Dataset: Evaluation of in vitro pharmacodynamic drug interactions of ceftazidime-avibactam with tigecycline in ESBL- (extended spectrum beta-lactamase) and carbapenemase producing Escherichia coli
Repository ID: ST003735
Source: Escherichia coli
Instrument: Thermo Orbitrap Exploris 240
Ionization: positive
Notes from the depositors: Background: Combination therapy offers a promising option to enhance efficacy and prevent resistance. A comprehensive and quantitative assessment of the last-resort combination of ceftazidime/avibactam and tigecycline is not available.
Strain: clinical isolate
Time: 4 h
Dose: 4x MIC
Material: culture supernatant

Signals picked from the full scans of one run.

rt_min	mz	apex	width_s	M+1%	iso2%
10.30	272.1349	3.9e6	6	14	-
10.30	104.0704	3.6e6	24	-	-
10.30	270.1576	2.7e6	15	11	11
10.30	412.1838	8.0e5	9	-	-
10.30	568.2597	7.0e5	8	-	-
10.30	67.2906	4.9e5	16	-	-
10.31	156.0766	2.4e6	16	10	-
10.31	331.1607	7.1e5	10	-	-
10.31	187.1075	6.2e5	12	-	-
10.33	515.2815	1.6e6	8	35	-
10.33	516.3131	1.5e6	8	30	-
10.33	555.2286	9.9e5	6	38	-
10.34	502.2499	3.2e6	6	21	-
10.34	578.2657	2.2e6	6	23	-
10.34	489.2184	1.8e6	6	19	-
10.34	246.1099	1.5e6	7	-	-
10.34	70.0637	1.3e6	8	-	-
10.34	755.3549	1.2e6	8	32	-
10.34	591.2972	1.1e6	6	26	-
10.34	343.1721	5.7e5	7	-	-
10.34	61.2786	5.6e5	6	-	-
10.34	148.0602	5.4e5	9	-	-
10.36	267.0948	1.8e6	8	14	-
10.36	536.3068	9.4e5	9	37	-
10.37	356.1423	8.6e5	7	-	-
10.39	604.2813	8.3e5	15	24	-
10.40	525.3387	2.3e6	29	35	7
10.40	168.0765	1.7e6	4	-	-
10.40	323.1839	1.2e6	8	-	-
10.40	475.2393	1.1e6	7	24	-
10.40	420.1849	6.9e5	16	-	-
10.40	199.0823	4.7e5	7	-	-
10.42	256.1653	2.1e6	8	12	-
10.42	120.0806	1.5e6	16	-	-
10.42	318.1655	8.7e5	6	12	-
10.42	409.2552	7.0e5	6	-	-
10.42	361.1713	6.2e5	6	-	-
10.43	428.2863	1.3e6	14	19	-
10.43	428.2102	9.0e5	12	35	-
10.43	365.2178	7.2e5	8	-	-
10.43	821.4609	5.6e5	9	29	-
10.45	244.1289	3.1e6	7	-	-
10.45	586.2822	2.7e6	10	30	5
10.45	608.2640	8.7e5	9	-	-
10.45	258.1558	8.1e5	7	-	-
10.46	72.0806	3.5e6	15	-	-
10.46	227.6547	1.1e6	14	38	-
10.46	411.2345	5.1e5	11	39	-
10.48	168.0765	4.0e6	6	7	-
10.48	150.0581	3.2e6	10	-	-
10.48	384.1874	2.7e6	7	16	-
10.48	229.1293	1.6e6	8	12	-
10.48	372.1873	9.2e5	9	16	-
10.48	460.2331	8.1e5	8	22	-
10.48	394.1696	7.5e5	7	-	-
10.48	430.1929	4.9e5	15	-	-
10.50	227.1024	1.6e6	26	-	-
10.50	506.2239	6.1e5	7	-	-
10.50	485.2348	5.8e5	18	28	-
10.51	467.2608	1.2e6	8	22	-
10.51	244.1653	5.7e5	11	-	-
10.53	520.2760	9.2e5	14	34	-
10.53	230.1497	7.5e5	8	13	-
10.54	147.0762	2.3e6	8	7	-
10.54	275.1347	2.1e6	7	10	-
10.54	293.1129	8.5e5	7	15	-
10.54	348.1639	6.4e5	11	17	-
10.54	346.1605	4.9e5	7	-	-
10.56	511.3231	7.7e5	10	33	-
10.56	556.2717	7.0e5	12	30	-
10.57	166.0860	5.5e6	19	-	-
10.57	581.8135	9.9e5	12	51	-
10.57	359.2649	9.6e5	12	22	-
10.57	458.2968	7.7e5	9	23	-
10.59	414.1980	9.4e5	11	18	-
10.61	186.6247	6.2e5	5	-	-
10.62	562.2709	8.1e5	7	32	-
10.62	358.1718	4.8e5	7	-	-
10.64	118.0861	4.3e6	7	-	-
10.64	345.2240	1.5e6	11	17	-
10.64	322.1769	7.0e5	5	-	-
10.64	542.2558	5.2e5	10	21	-
10.64	353.2156	4.8e5	14	-	-
10.65	288.1938	1.7e6	7	-	-
10.67	310.1844	7.9e5	13	15	-
10.68	323.1839	1.5e6	9	-	-
10.70	289.1999	5.0e6	21	5	4
10.70	575.3977	1.4e6	10	38	-
10.70	70.0638	1.3e6	12	-	-
10.70	612.2976	7.0e5	17	37	-
10.70	72.0512	5.7e5	23	-	-
10.71	609.3818	7.9e5	8	38	-
10.73	86.0962	5.0e6	3	-	-
10.73	120.0806	1.5e6	10	-	-
10.73	189.0867	9.2e5	9	-	-
10.73	362.1554	7.1e5	7	25	-
10.73	272.1348	6.8e5	7	-	-
10.73	288.1883	6.3e5	15	-	-
10.73	288.2192	4.9e5	13	-	-
10.74	118.0860	4.7e6	4	-	-
